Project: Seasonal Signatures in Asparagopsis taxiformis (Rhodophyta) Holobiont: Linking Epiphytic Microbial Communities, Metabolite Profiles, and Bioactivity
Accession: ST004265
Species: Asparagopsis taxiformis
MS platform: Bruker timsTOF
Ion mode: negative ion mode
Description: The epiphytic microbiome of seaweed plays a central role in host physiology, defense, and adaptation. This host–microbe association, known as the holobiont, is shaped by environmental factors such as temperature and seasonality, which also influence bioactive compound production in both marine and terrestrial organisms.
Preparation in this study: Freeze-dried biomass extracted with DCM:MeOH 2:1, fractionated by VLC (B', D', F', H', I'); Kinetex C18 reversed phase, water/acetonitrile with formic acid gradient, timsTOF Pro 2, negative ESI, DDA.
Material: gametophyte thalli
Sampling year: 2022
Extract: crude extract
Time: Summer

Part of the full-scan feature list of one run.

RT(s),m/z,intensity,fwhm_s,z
366,208.8832,4.7e3,7,-
368,237.1163,6.4e3,9,-
368,330.7436,5.2e3,10,-
370,277.1811,2.5e5,6,1
370,572.5032,7.6e4,6,1
370,570.5050,6.0e4,8,1
370,412.6678,3.0e4,8,-
370,568.5069,2.4e4,9,-
370,410.6697,2.0e4,8,-
370,414.6657,1.9e4,8,-
370,374.7115,6.0e3,57,-
370,408.6718,4.9e3,6,-
371,416.6640,5.0e3,6,-
373,182.8251,9.0e3,18,-
373,184.8230,5.0e3,13,-
374,206.1553,4.9e3,7,-
375,320.7420,7.8e3,6,-
375,318.7437,7.5e3,6,-
376,251.1327,1.3e4,7,-
376,620.4896,6.4e3,11,-
376,618.4910,6.2e3,11,-
377,235.1218,1.8e4,7,1
377,221.1549,1.2e4,7,1
377,292.1923,6.3e3,7,-
379,522.5507,7.5e3,7,-
379,524.5495,6.8e3,7,-
380,294.9041,5.5e3,103,-
380,223.0286,5.5e3,7,-
382,122.9677,6.0e3,130,-
383,334.8967,6.4e3,149,-
384,206.9502,7.0e3,160,-
387,188.9396,1.4e4,200,-
390,606.6037,6.1e3,10,-
391,764.4856,7.0e3,7,-
391,608.6014,5.8e3,10,-
391,766.4831,5.7e3,7,-
391,762.4875,5.6e3,7,-
394,594.5769,2.0e4,9,1
394,598.5720,1.3e4,9,1
394,592.5791,1.1e4,9,-
394,640.5246,8.3e3,10,-
394,638.5266,6.7e3,10,-
394,642.5228,6.6e3,8,-
395,140.9379,1.1e4,7,-
397,138.9401,1.3e4,7,-
397,126.9222,1.2e4,12,-
397,124.9245,1.2e4,12,-
397,446.7095,4.7e3,7,-
398,445.1867,6.0e4,8,1
398,527.2532,1.9e4,6,1
398,265.1085,1.0e4,8,-
398,145.0507,7.3e3,8,-
398,425.1582,6.6e3,8,-
398,544.9675,5.8e3,7,-
400,542.5688,1.3e4,7,-
400,540.5708,1.2e4,7,-
400,544.5667,8.2e3,7,-
402,238.7538,1.2e5,7,-
402,240.7518,1.2e5,7,-
402,586.5184,9.1e4,7,-
402,584.5204,7.0e4,7,-
402,588.5163,6.6e4,7,-
402,236.7558,3.6e4,7,-
402,424.6678,3.5e4,7,-
402,242.7497,3.5e4,7,-
402,160.8430,3.1e4,8,-
402,582.5223,2.7e4,7,-
402,590.5142,2.6e4,7,-
402,422.6697,2.4e4,7,-
402,426.6659,2.3e4,7,-
402,265.1482,2.1e4,7,-
402,344.7592,1.8e4,7,-
402,346.7576,1.7e4,7,-
402,158.8452,1.6e4,8,-
402,162.8410,1.5e4,8,-
402,112.9857,1.1e4,10,-
402,297.1532,1.1e4,9,1
402,1012.1929,8.0e3,7,-
402,442.6783,7.5e3,7,-
402,428.6644,6.9e3,7,-
402,506.5922,6.8e3,7,-
402,342.7611,6.2e3,7,-
402,504.5939,5.9e3,7,-
402,348.7551,5.7e3,7,-
402,444.6765,5.5e3,7,-
402,440.6805,5.4e3,8,-
407,512.6840,7.3e3,5,-
407,291.2002,7.2e3,12,1
407,269.2127,5.7e3,7,-
414,563.2697,6.6e3,6,-
414,541.2879,6.6e3,7,1
414,596.6532,4.9e3,7,-
415,270.1411,5.5e4,7,2
415,311.1691,3.0e4,9,1
415,271.1403,6.9e3,7,2
418,240.7519,3.4e4,8,-
418,238.7540,3.4e4,8,-
419,481.2579,1.1e4,7,-
419,309.1748,6.0e3,5,-
422,555.2851,1.6e5,10,1
422,577.2678,2.0e4,10,1
422,199.1707,1.6e4,7,-
422,599.2493,1.1e4,9,1
422,344.8280,8.3e3,7,-
422,639.2417,5.2e3,10,-
422,305.2159,5.1e3,13,-
425,483.2733,3.0e4,7,1
426,277.1489,1.2e5,7,2
426,470.7251,2.5e4,8,1
426,618.6752,5.1e3,9,-
426,620.6725,4.9e3,9,-
430,325.1848,3.2e4,11,1
433,293.1784,1.1e4,6,1
435,421.2268,4.8e4,6,1
437,284.1566,1.1e4,10,2
438,287.2231,8.0e3,48,-
440,126.9361,5.8e3,38,-
443,653.3761,4.0e4,6,1
443,713.3975,2.9e4,6,1
443,675.3578,1.2e4,6,1
443,697.3398,4.9e3,6,-
446,339.2005,2.7e4,8,1
447,524.2995,5.8e3,9,1
448,243.1969,4.8e3,47,-
450,595.0445,9.9e3,7,1
450,213.1859,8.2e3,7,-
450,699.3638,5.9e3,6,1
450,593.0480,5.9e3,7,-
452,515.4066,2.2e4,8,1
456,569.6222,1.3e4,18,-
459,297.2434,5.3e3,14,1
460,473.2827,1.2e4,5,1
460,393.2646,1.1e4,11,1
460,367.8920,7.0e3,5,-
462,554.3462,1.5e4,7,1
466,299.2018,8.6e3,7,1
468,609.0143,7.0e3,11,1
471,239.2020,8.8e3,7,-
471,276.7997,4.8e3,49,-
472,233.1550,1.3e4,6,-
474,255.2334,5.4e4,11,1
475,540.3674,2.0e4,6,1
475,824.0257,6.1e3,12,1
478,227.2020,4.6e5,7,1
480,513.3049,1.4e4,7,1
481,491.3232,7.6e4,7,1
481,551.3443,6.3e4,7,1
481,527.3000,1.5e4,7,1
481,537.3292,1.0e4,5,1
484,579.0500,1.2e4,5,1
484,577.0528,7.7e3,5,-
488,367.2149,6.5e3,12,2
496,311.2596,4.8e3,10,-
497,205.1600,1.9e5,7,1
498,281.2491,1.3e4,19,1
498,354.2254,9.4e3,7,2
500,253.2178,1.6e5,8,1
500,449.3308,1.2e4,7,1
501,506.3255,1.5e4,7,1
503,291.1971,2.1e4,5,1
505,302.2203,5.0e3,7,-
507,465.3142,7.9e4,12,1
507,303.2334,1.3e4,7,1
508,241.2177,1.6e5,7,1
508,361.2334,1.7e4,5,2
508,475.3467,8.4e3,7,-
512,279.2334,7.8e4,8,1
512,353.3064,2.9e4,8,1
512,768.9548,9.3e3,5,-
512,770.9520,9.1e3,4,-
512,463.2884,8.9e3,5,-
512,766.9576,5.0e3,5,-
514,271.2284,9.1e3,57,1
515,309.2280,9.1e3,6,2
515,541.3575,5.7e3,5,-
518,690.2836,8.1e3,68,-
521,439.3069,1.3e4,10,1
523,477.3047,2.9e4,7,1
523,477.3623,1.1e4,7,-
523,484.3059,6.8e3,6,-
526,267.2333,4.2e4,11,1
526,351.2908,1.8e4,7,1
526,352.3223,1.4e4,6,1
526,412.3435,1.3e4,6,-
526,472.3465,7.4e3,6,-
526,568.3985,4.7e3,9,-
528,307.1960,5.0e3,35,-
531,534.3027,6.7e3,6,-
534,479.3202,4.7e4,6,1
535,626.9802,9.0e3,16,1
535,662.9571,8.4e3,16,1
535,695.4227,7.0e3,7,-
537,255.2334,3.7e6,8,1
537,585.5287,4.6e4,8,1
537,491.3203,4.2e4,8,1
537,561.4379,7.9e3,8,1
537,729.6252,7.1e3,8,1
537,323.2209,6.9e3,8,-
537,337.2360,5.4e3,7,-
537,663.5057,4.8e3,7,-
